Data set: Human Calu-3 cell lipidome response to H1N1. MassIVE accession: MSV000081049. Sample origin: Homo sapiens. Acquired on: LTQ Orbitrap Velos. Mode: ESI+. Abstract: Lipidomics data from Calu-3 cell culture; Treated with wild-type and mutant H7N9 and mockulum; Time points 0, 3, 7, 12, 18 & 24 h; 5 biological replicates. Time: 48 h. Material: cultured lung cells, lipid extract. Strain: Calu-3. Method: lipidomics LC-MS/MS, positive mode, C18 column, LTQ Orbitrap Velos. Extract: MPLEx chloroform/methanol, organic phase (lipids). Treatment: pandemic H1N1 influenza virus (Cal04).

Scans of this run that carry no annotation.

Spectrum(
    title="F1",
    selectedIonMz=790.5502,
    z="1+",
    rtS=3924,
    peaks=[(184.0704,100),(185.0741,16),(186.0749,6),(224.9749,3),(463.2012,14),(464.2050,10)]
)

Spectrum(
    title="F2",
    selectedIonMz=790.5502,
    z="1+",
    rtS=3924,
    peaks=[(184.0812,23),(461.0867,20),(463.3221,32),(464.2314,100),(508.4520,19),(518.5021,18),(534.3658,38),(549.8581,27),(550.5774,19),(605.7873,20),(618.7458,21),(644.7496,37),(669.7140,31),(692.4022,24),(726.8809,27),(760.5945,36),(772.4755,41),(773.6188,23)]
)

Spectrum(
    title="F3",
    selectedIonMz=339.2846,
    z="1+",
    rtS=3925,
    peaks=[(93.0686,3),(95.0842,13),(97.0635,2),(97.0998,11),(107.0840,4),(109.0996,10),(111.0788,2),(111.1152,5),(121.0994,12),(123.1151,4),(125.0944,2),(135.1147,11),(139.1096,2),(149.1301,6),(163.1456,3),(247.2382,4),(265.2484,6),(339.2841,100)]
)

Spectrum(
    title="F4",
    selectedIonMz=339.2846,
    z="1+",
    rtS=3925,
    peaks=[(83.0968,4),(93.0569,6),(95.1033,10),(97.1334,8),(109.1261,9),(111.1343,4),(121.0905,22),(125.1074,6),(135.0558,15),(137.0532,7),(151.0785,13),(163.1956,8),(177.1434,5),(181.1840,4),(191.1805,9),(247.3136,28),(265.2317,100),(321.3925,7)]
)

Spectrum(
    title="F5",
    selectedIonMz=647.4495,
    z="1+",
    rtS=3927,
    peaks=[(347.2570,5),(385.2482,10),(441.3055,100),(591.4367,31)]
)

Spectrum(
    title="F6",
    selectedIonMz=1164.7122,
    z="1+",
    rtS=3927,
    peaks=[(471.2805,27),(529.4720,29),(653.4865,25),(691.5875,24),(809.6613,39),(816.6722,38),(838.0815,53),(848.4611,29),(854.5822,24),(870.7131,47),(904.5175,25),(1073.3226,24),(1104.4115,54),(1106.9958,36),(1120.3314,39),(1121.0028,31),(1146.4569,100),(1147.1847,72)]
)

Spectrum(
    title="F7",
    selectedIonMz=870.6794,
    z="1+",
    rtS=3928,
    peaks=[(183.9825,100),(464.4136,18),(489.2903,8),(545.2960,28),(546.3818,27),(587.5015,17),(590.4583,10),(597.5685,11),(616.8897,8),(625.6599,10),(632.7083,8),(782.8857,10),(788.6829,16),(812.9816,8),(814.4130,90),(843.5601,91),(852.0338,10),(852.8501,46)]
)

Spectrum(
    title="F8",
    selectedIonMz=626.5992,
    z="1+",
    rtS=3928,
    peaks=[(144.1105,3),(287.2835,3),(301.0910,6),(301.9621,3),(340.3876,7),(345.3967,3),(362.2427,3),(370.4213,15),(383.4111,3),(439.2899,3),(538.6472,3),(566.8882,3),(581.5798,5),(582.3051,5),(590.1494,5),(608.6556,26),(609.6165,10),(626.5960,100)]
)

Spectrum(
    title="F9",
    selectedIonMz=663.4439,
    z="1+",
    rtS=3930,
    peaks=[(264.2293,9),(265.1734,18),(266.1465,9),(282.1921,5),(305.2414,4),(322.2435,10),(323.3661,6),(398.3402,5),(551.3486,19),(588.6529,9),(604.7334,9),(606.3956,8),(607.4897,95),(632.7723,32),(644.6375,100),(645.5901,9)]
)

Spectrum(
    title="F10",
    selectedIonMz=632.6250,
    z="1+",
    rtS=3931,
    peaks=[(95.0843,5),(109.0998,3),(252.2650,13),(253.2683,9),(264.2647,100),(265.2682,72),(282.2749,21),(283.2785,16),(615.6172,4)]
)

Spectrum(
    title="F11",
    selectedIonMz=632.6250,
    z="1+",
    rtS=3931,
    peaks=[(264.2576,45),(265.2451,34),(282.2580,5),(369.3816,3),(603.6863,16),(614.9429,8),(615.6911,100)]
)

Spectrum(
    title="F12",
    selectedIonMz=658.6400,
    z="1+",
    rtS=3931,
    peaks=[(252.2648,12),(264.2646,100),(280.2960,4),(282.2749,20),(292.2955,38),(310.3057,7)]
)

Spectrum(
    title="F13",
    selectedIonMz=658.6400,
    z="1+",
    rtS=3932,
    peaks=[(264.2729,44),(282.2950,5),(292.3123,18),(628.7162,15),(640.6964,100)]
)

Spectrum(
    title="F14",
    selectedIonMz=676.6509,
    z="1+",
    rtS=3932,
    peaks=[(265.2845,3),(266.2102,3),(349.1758,3),(352.2740,4),(364.2576,16),(368.3727,4),(420.4795,4),(560.8478,3),(602.6222,5),(613.6877,5),(618.6496,7),(628.5039,4),(630.5723,5),(640.4383,4),(647.4303,8),(658.6439,100),(659.7259,8)]
)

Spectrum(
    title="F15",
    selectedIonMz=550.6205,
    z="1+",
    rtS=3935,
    peaks=[(137.1322,4),(184.2320,6),(212.2599,5),(239.2148,13),(495.3224,100),(533.3491,6),(548.4150,4)]
)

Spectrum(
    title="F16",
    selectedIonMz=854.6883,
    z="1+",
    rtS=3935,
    peaks=[(184.0019,100),(250.2013,6),(571.4636,3),(573.3212,4),(574.5305,5),(597.6219,6),(646.5282,17),(647.6616,10),(713.7745,5),(731.6378,3),(757.4376,4),(769.4047,8),(795.5555,15),(796.4360,6),(807.0767,5),(824.7693,6),(825.6405,4),(836.8101,25)]
)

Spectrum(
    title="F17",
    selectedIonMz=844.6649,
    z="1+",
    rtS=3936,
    peaks=[(184.0240,100),(404.4883,33),(464.5068,20),(505.2514,15),(520.6230,10),(523.3309,9),(577.6031,15),(591.1851,11),(593.3606,14),(633.3879,10),(781.1992,12),(782.0669,10),(785.7677,13),(803.2704,10),(815.6566,14),(825.9032,26),(826.6686,13),(830.3020,13)]
)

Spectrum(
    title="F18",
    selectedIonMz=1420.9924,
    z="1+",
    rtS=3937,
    peaks=[(547.4071,28),(553.9377,25),(575.5876,20),(619.4477,36),(677.7316,29),(775.0946,30),(789.1052,20),(821.5826,22),(823.8663,30),(846.4717,21),(847.4487,21),(871.7219,37),(912.1377,17),(1225.5056,22),(1230.9147,38),(1362.1597,27),(1401.9972,34),(1403.2874,100)]
)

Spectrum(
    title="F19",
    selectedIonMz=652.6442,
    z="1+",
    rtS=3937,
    peaks=[(95.0843,6),(97.1000,3),(109.0995,4),(133.0844,4),(254.2801,4),(264.2637,5),(266.2795,24),(284.2904,53),(297.2748,15),(302.3003,12),(311.2907,12),(368.3826,26),(444.2972,4),(445.2948,7),(616.6329,5),(634.6388,100)]
)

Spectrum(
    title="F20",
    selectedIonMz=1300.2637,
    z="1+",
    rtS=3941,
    peaks=[(484.0190,31),(492.0824,34),(588.6127,55),(660.5173,26),(668.3962,27),(716.4565,45),(717.6865,37),(776.6237,46),(940.4927,50),(1169.9952,33),(1172.8313,37),(1204.9458,40),(1226.3007,37),(1235.0684,29),(1265.0055,100),(1281.6976,95),(1283.1918,29),(1292.7549,25)]
)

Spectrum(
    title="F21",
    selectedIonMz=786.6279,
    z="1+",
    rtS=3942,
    peaks=[(183.9931,33),(339.3466,6),(364.2934,11),(392.2866,100),(395.3819,27),(420.3929,7),(423.4427,8),(448.3509,32),(474.3801,7),(768.7148,30)]
)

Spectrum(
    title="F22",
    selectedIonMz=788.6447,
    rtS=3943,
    peaks=[(184.0000,100),(221.0754,8),(439.3364,14),(448.3783,27),(462.2702,4),(490.7284,8),(505.1961,5),(532.4490,13),(547.2191,7),(647.7170,69),(665.5872,30),(688.0529,4),(690.6678,5)]
)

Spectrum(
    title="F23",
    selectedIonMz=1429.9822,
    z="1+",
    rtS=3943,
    peaks=[(578.6801,100),(603.0119,65),(632.8025,33),(741.7105,34),(825.7424,40),(827.7584,42),(835.6824,44),(839.7097,42),(962.6887,91),(975.8169,53),(1190.0175,52),(1296.2186,84),(1369.1421,49),(1393.3289,55),(1397.2410,40),(1402.3303,36),(1411.2360,81),(1412.2329,91)]
)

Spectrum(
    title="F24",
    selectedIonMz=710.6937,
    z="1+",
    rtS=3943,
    peaks=[(95.0843,9),(104.8799,8),(168.8399,8),(181.9819,8),(204.8842,7),(311.2906,25),(316.2099,8),(335.0070,7),(353.7499,8),(355.0962,7),(384.7379,8),(487.8156,9),(497.7328,8),(598.1713,8),(655.3033,23),(694.3411,77),(695.3372,100)]
)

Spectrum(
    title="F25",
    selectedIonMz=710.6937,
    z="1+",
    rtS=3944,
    peaks=[(311.2973,73),(325.2645,27),(411.4642,49),(437.3349,19),(440.4778,18),(549.5467,33),(564.4255,42),(566.6036,30),(650.4928,38),(652.5942,52),(665.4319,32),(666.6599,25),(692.2391,44),(692.9004,82),(693.5603,100),(695.2991,23),(698.3789,20),(702.0638,29)]
)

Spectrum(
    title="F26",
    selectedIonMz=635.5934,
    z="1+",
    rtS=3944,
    peaks=[(95.0840,4),(97.0997,4),(252.2645,4),(253.2676,12),(254.2708,4),(264.2643,45),(265.2677,100),(266.2707,54),(267.2738,10),(268.2953,16),(269.2988,12),(282.2756,7),(283.2787,17),(284.2805,15),(287.3091,3),(368.3823,4),(369.3867,5),(617.6329,23)]
)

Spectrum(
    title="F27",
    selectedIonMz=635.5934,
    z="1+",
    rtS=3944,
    peaks=[(264.2665,11),(265.2256,32),(267.2963,5),(370.3522,3),(605.0576,5),(605.7631,7),(615.6735,4),(617.6747,100)]
)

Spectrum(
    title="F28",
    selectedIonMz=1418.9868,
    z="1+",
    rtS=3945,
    peaks=[(809.9204,60),(839.8768,44),(841.0706,87),(869.4739,46),(955.5554,21),(1117.1486,20),(1120.6688,11),(1134.6647,40),(1191.3663,99),(1359.3595,35),(1383.3466,19),(1400.5654,100)]
)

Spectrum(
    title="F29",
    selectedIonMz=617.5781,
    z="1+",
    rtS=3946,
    peaks=[(93.0687,10),(95.0843,57),(97.0999,100),(107.0843,12),(109.0996,50),(111.1153,50),(121.0994,30),(123.1150,20),(125.1309,11),(135.1149,24),(149.1302,12),(264.2645,20),(265.2680,44),(266.2826,29),(314.8963,24),(319.2948,17),(368.3831,39),(369.3882,19)]
)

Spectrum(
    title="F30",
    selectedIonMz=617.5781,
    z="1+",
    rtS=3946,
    peaks=[(149.1909,17),(155.1248,16),(207.2126,17),(225.2482,43),(263.2862,43),(265.2202,32),(281.2687,100),(289.3387,34),(301.2612,99),(307.3279,67),(309.3003,15),(319.3503,34),(335.3322,40),(347.3253,20),(351.3676,16),(375.3600,47),(377.4350,51),(599.6109,64)]
)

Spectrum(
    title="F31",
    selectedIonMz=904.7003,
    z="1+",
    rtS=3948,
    peaks=[(184.0420,100),(312.1064,10),(464.4311,10),(592.4788,11),(593.2597,12),(602.7067,15),(615.9086,9),(619.5360,20),(647.6588,14),(709.6102,14),(711.3801,12),(721.8518,9),(763.8784,14),(782.8239,14),(845.7155,71),(867.3723,15),(878.5016,10),(886.3256,37)]
)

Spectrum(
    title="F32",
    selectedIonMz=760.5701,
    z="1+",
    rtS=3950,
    peaks=[(184.0780,100),(313.1555,6),(504.4553,5),(593.1984,5),(619.6379,5),(625.6709,4),(636.7051,12),(669.7100,3),(700.5504,5),(730.2914,6),(741.8557,8)]
)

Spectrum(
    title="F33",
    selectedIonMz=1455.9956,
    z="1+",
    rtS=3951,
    peaks=[(603.5805,55),(604.6182,34),(605.5920,29),(837.7939,28),(844.8837,31),(851.7566,41),(853.3445,36),(875.5243,31),(879.6649,84),(880.5305,34),(1020.8726,28),(1109.9991,28),(1154.4031,28),(1164.0735,28),(1298.1533,29),(1437.1747,61),(1438.1863,42),(1455.9794,100)]
)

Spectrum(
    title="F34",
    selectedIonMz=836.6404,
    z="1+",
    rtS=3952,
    peaks=[(91.0531,9),(95.0843,13),(105.0685,10),(119.0842,14),(120.9645,10),(121.0996,10),(129.0527,10),(133.0988,10),(146.9798,14),(164.0060,16),(184.0704,50),(203.1761,17),(361.2687,100),(378.4045,25),(476.3789,38),(653.5967,20),(777.5768,14),(793.5948,13)]
)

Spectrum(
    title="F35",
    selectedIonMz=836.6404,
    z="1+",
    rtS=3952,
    peaks=[(278.3125,7),(292.2713,6),(361.2888,17),(420.5148,8),(474.4281,5),(475.7754,6),(476.3821,100),(653.8040,6),(656.7495,56),(658.7941,14),(674.8468,26),(695.7349,5),(777.6606,42),(793.6968,20),(815.3177,8),(818.7031,40),(819.6367,9),(831.3274,6)]
)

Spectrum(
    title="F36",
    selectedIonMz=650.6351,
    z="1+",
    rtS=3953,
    peaks=[(115.8639,7),(197.9855,7),(222.8200,6),(224.9659,8),(244.9410,7),(266.2786,19),(282.2733,10),(284.2901,24),(300.2827,13),(311.1001,7),(490.8329,7),(525.4254,7),(587.3232,9),(632.6228,100)]
)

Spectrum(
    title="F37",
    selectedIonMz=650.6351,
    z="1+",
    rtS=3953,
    peaks=[(211.1117,3),(300.3105,4),(350.1428,3),(537.4711,3),(591.6096,3),(607.5107,4),(614.7453,3),(615.7261,3),(620.9790,4),(632.7119,100),(633.6347,19),(635.5463,3)]
)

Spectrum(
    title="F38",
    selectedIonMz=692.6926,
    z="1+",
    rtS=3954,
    peaks=[(184.0052,100),(184.9513,3),(347.2700,16),(348.2419,17),(403.3110,29),(404.2077,41),(459.2693,21),(460.3244,30),(577.6586,4),(632.6431,5),(634.7379,5),(656.7144,4),(674.6347,29),(675.4958,14)]
)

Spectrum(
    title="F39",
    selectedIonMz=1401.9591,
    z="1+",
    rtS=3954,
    peaks=[(329.9397,13),(335.6938,17),(353.2090,36),(388.9785,32),(759.8074,43),(782.6614,34),(796.4448,69),(852.4785,19),(853.4460,48),(939.4279,28),(950.8118,14),(1025.7473,33),(1342.2686,80),(1383.8921,77),(1401.9518,100)]
)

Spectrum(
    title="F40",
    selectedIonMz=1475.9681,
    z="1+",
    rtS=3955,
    peaks=[(95.0843,6),(109.0997,4),(176.9895,4),(256.9548,12),(263.2331,4),(265.2485,6),(274.9651,100),(599.4950,5),(601.5099,78),(603.5237,6),(875.4658,4)]
)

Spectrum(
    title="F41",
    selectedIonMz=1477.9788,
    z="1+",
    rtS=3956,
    peaks=[(95.0842,7),(109.0993,4),(123.1147,4),(176.9882,4),(256.9543,9),(274.9648,100),(275.9680,8),(276.9688,5),(599.4981,4),(601.5084,31),(602.5134,41),(603.5173,19),(1298.1948,3)]
)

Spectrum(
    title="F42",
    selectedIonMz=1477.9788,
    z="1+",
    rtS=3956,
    peaks=[(601.5544,25),(602.5936,33),(603.6283,10),(857.5542,4),(858.5465,5),(873.5044,7),(874.7012,10),(875.5717,77),(876.5389,100),(877.5122,35),(878.5010,8)]
)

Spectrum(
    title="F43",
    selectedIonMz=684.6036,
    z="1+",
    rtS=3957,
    peaks=[(95.0843,15),(109.0997,15),(123.1151,5),(183.1714,17),(211.2022,8),(359.0239,4),(411.3405,5),(439.3716,63),(467.4019,100),(495.4329,7)]
)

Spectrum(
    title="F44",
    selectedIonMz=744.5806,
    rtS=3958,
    peaks=[(184.0155,100),(504.4611,7),(603.5758,74),(684.6555,4),(685.5657,3),(725.6837,4),(726.6063,7)]
)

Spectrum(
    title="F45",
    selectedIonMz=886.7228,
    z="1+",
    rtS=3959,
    peaks=[(184.0777,68),(505.4933,30),(506.5162,24),(621.2630,38),(680.7087,24),(701.7086,23),(746.9509,22),(799.7712,43),(826.6902,21),(827.8303,42),(837.8767,19),(840.3585,28),(843.7837,100),(844.9989,25),(859.3364,26),(868.4292,69),(869.1807,65),(869.8391,29)]
)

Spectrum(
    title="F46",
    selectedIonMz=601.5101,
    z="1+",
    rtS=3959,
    peaks=[(93.0686,26),(95.0843,100),(96.0875,19),(97.0999,32),(107.0840,26),(109.0997,65),(110.1030,15),(111.1152,14),(121.0994,47),(123.1151,36),(133.0992,15),(135.1148,41),(137.1304,15),(149.1302,23),(163.1456,12),(263.2329,16),(265.2486,19),(601.5093,19)]
)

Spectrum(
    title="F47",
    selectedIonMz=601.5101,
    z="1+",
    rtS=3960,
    peaks=[(149.1107,20),(163.1354,20),(175.0875,21),(245.1767,28),(247.2821,26),(248.2902,24),(263.2470,36),(264.2564,43),(265.3253,100),(266.2228,46),(302.3118,15),(319.1808,56),(320.2658,56),(321.2789,52),(322.2563,21),(528.5768,66),(529.6484,13),(546.5588,19)]
)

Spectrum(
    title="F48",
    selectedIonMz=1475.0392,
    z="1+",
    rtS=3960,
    peaks=[(599.5475,20),(600.6447,13),(601.5358,35),(602.5986,11),(850.5731,4),(855.6410,4),(857.5836,4),(858.5376,4),(873.4664,64),(874.5287,46),(875.5688,100),(876.5758,34),(877.5046,6),(882.7225,3),(898.7402,4),(900.4884,4),(902.6689,3)]
)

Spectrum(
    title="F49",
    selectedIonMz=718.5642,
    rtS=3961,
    peaks=[(183.9870,100),(453.2553,3),(478.2885,7),(577.6797,17),(579.4191,14),(593.3978,22),(700.0514,5),(700.6691,9),(701.5251,4)]
)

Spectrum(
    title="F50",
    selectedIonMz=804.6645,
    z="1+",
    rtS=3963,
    peaks=[(184.0294,100),(185.0426,25),(186.0618,11),(663.7234,5)]
)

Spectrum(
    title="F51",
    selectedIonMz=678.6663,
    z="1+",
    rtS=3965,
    peaks=[(266.2802,13),(284.2906,28),(294.3116,5),(302.3009,5),(312.3215,11),(642.6442,7),(660.6557,100),(678.6656,4)]
)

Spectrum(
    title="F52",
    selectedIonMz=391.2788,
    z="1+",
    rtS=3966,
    peaks=[(113.0956,23),(125.1588,15),(148.9647,42),(195.1783,18),(279.1995,21),(299.2817,100),(317.2884,23),(330.3709,49),(355.4341,26),(373.2702,76),(374.3308,18),(379.9554,38)]
)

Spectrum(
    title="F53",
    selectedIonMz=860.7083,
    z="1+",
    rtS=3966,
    peaks=[(184.0581,42),(256.8383,10),(523.7056,11),(566.4293,13),(607.4379,16),(621.5987,18),(653.7333,10),(661.5226,12),(675.6118,12),(703.0278,15),(720.0493,35),(736.6886,49),(737.7206,35),(816.8501,21),(817.7278,50),(825.6343,17),(829.7931,18),(842.6316,100)]
)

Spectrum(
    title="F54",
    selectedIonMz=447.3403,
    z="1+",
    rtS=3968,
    peaks=[(141.0207,66),(149.1597,6),(233.2762,4),(279.0987,4),(289.1414,100),(289.7599,7),(291.3121,7),(307.2886,25),(342.2784,5),(375.2788,5),(387.3295,6),(390.3078,4),(391.0137,4),(417.2485,5),(419.4162,4),(429.3473,92),(430.2791,8),(431.0467,14)]
)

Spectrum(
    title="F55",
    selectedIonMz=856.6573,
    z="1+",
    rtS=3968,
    peaks=[(183.9818,57),(185.0796,8),(186.1642,3),(488.3407,4),(600.6227,16),(715.6543,100),(797.5790,12),(813.7732,4),(838.5817,61),(840.5422,4)]
)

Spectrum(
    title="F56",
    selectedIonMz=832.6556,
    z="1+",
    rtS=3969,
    peaks=[(184.0703,100),(185.0739,18),(186.0746,12),(691.6405,11)]
)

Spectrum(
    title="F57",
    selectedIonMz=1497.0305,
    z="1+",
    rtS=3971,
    peaks=[(601.6593,7),(749.7292,12),(762.7113,12),(774.9031,13),(875.7126,8),(877.7460,7),(878.5453,6),(879.5420,66),(892.6957,8),(894.6704,33),(895.4861,17),(896.5748,17),(897.5398,100),(898.6733,8),(899.5001,15),(1447.8229,7),(1479.3447,26),(1480.9937,9)]
)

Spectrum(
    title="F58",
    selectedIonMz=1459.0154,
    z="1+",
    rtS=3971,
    peaks=[(600.5906,35),(602.1453,35),(852.5972,40),(857.8027,60),(858.6766,39),(865.6240,46),(876.5787,61),(899.5199,39),(1133.8285,39),(1350.5980,38),(1396.0594,39),(1398.1520,36),(1410.1458,42),(1422.2267,38),(1423.4604,51),(1427.6128,37),(1440.2592,100),(1441.1151,77)]
)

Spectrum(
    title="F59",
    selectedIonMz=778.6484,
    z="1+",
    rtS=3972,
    peaks=[(183.9681,100),(184.9789,21),(186.0324,12),(392.3066,8),(595.8428,4),(654.6973,46),(718.6813,6),(743.7999,4),(760.6527,10),(761.4421,3)]
)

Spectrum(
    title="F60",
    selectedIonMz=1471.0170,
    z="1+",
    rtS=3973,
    peaks=[(575.6627,100),(676.1785,30),(896.2235,24),(897.4202,55),(918.6055,20),(1349.8544,13),(1395.6501,33),(1434.4900,33),(1455.5386,19)]
)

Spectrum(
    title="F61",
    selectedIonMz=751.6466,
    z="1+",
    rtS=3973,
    peaks=[(184.0703,100),(185.0738,33),(186.0747,23),(388.2872,6),(653.4832,6)]
)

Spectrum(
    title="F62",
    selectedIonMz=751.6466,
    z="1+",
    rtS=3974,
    peaks=[(184.0387,100),(185.0542,37),(186.0371,19),(362.3051,15),(364.2616,56),(365.3123,51),(387.3552,27),(388.3401,20),(390.2983,69),(391.2770,51),(392.3291,12),(610.6262,21),(653.6378,61),(692.5393,13),(708.6223,13),(709.5807,38),(733.6398,80),(734.8114,16)]
)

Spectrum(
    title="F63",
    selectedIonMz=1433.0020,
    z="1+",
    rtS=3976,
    peaks=[(583.2612,60),(782.7134,41),(797.9390,56),(830.5253,40),(951.7251,45),(1090.9570,58),(1120.3401,54),(1152.7611,39),(1156.9982,39),(1275.3341,43),(1302.1422,62),(1304.7228,39),(1344.6458,43),(1371.2123,87),(1397.4008,42),(1400.2357,39),(1414.6345,100),(1415.3367,71)]
)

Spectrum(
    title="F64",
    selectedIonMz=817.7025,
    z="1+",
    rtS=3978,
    peaks=[(184.0049,100),(184.8892,4),(758.6766,3),(799.7389,13)]
)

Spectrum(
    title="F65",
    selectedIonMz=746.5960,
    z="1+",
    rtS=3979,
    peaks=[(183.9956,100),(185.0392,9)]
)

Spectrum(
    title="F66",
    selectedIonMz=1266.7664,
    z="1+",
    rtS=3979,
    peaks=[(325.2614,8),(603.5508,6),(682.1913,8),(744.2634,6),(1028.9734,10),(1063.4554,12),(1097.5996,6),(1124.4774,8),(1138.3342,15),(1154.6804,13),(1188.4105,7),(1204.2589,7),(1208.0154,6),(1210.7598,100),(1212.0826,6),(1231.9139,6),(1248.1007,21),(1249.1621,17)]
)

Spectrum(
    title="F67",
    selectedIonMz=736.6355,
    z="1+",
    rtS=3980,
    peaks=[(437.3816,94),(439.3951,4),(465.3965,78),(467.4091,3),(493.5019,4),(519.5479,4),(547.4989,11),(575.5052,100),(576.1990,4),(701.6116,4),(719.6362,32)]
)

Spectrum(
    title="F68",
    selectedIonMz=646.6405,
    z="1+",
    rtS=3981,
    peaks=[(252.2648,13),(264.2645,100),(266.2802,5),(278.2801,38),(282.2747,19),(292.2956,3),(296.2905,8)]
)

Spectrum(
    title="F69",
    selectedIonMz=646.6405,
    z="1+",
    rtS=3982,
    peaks=[(264.2269,48),(278.2326,18),(282.2459,4),(382.3867,4),(441.2950,12),(591.4037,5),(616.6932,16),(628.6701,100)]
)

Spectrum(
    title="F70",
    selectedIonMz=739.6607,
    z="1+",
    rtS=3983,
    peaks=[(437.3987,17),(438.4568,61),(439.4734,58),(440.4502,36),(453.4714,100),(465.4383,14),(466.4353,35),(467.3568,46),(468.4734,31),(576.5659,21),(577.6121,63),(578.5641,86),(593.7249,45),(615.6560,16),(681.5542,62),(721.6993,51),(722.7291,66),(723.5795,17)]
)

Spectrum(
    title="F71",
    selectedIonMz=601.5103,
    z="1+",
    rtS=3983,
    peaks=[(93.0687,17),(95.0843,70),(97.0999,21),(107.0841,16),(109.0997,44),(111.1153,11),(121.0995,33),(123.1151,28),(133.0993,11),(135.1149,29),(137.1305,13),(149.1302,17),(161.1302,9),(163.1458,12),(247.2383,10),(263.2330,18),(265.2486,23),(601.5101,100)]
)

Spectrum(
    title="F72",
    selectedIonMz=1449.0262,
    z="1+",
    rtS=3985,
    peaks=[(574.5764,36),(575.5992,19),(576.5480,16),(599.5249,23),(601.6990,38),(602.5529,28),(847.5276,72),(848.5588,73),(849.6146,100),(850.5133,47),(853.6470,18),(856.7090,23),(873.6971,62),(874.5638,79),(875.6481,96),(876.5842,77),(1429.9990,16),(1431.0201,24)]
)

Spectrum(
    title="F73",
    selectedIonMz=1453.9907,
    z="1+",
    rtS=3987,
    peaks=[(135.1149,5),(203.2115,4),(256.9536,8),(265.2480,9),(266.2493,7),(274.9648,100),(275.9682,8),(384.2600,5),(575.4927,17),(576.4996,24),(577.5057,13),(603.5266,14),(604.5286,17),(605.5321,11),(1160.3723,5),(1269.3311,6),(1298.0182,14),(1338.5660,5)]
)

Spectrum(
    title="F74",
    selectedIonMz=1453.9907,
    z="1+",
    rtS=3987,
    peaks=[(575.6117,24),(576.5764,29),(577.5236,11),(578.6795,4),(602.7275,7),(603.7369,16),(604.5438,48),(605.5598,10),(832.7057,5),(849.4794,53),(850.5216,72),(851.5273,64),(852.6569,14),(875.6599,8),(876.4810,7),(877.5188,64),(878.5427,100),(879.6104,50)]
)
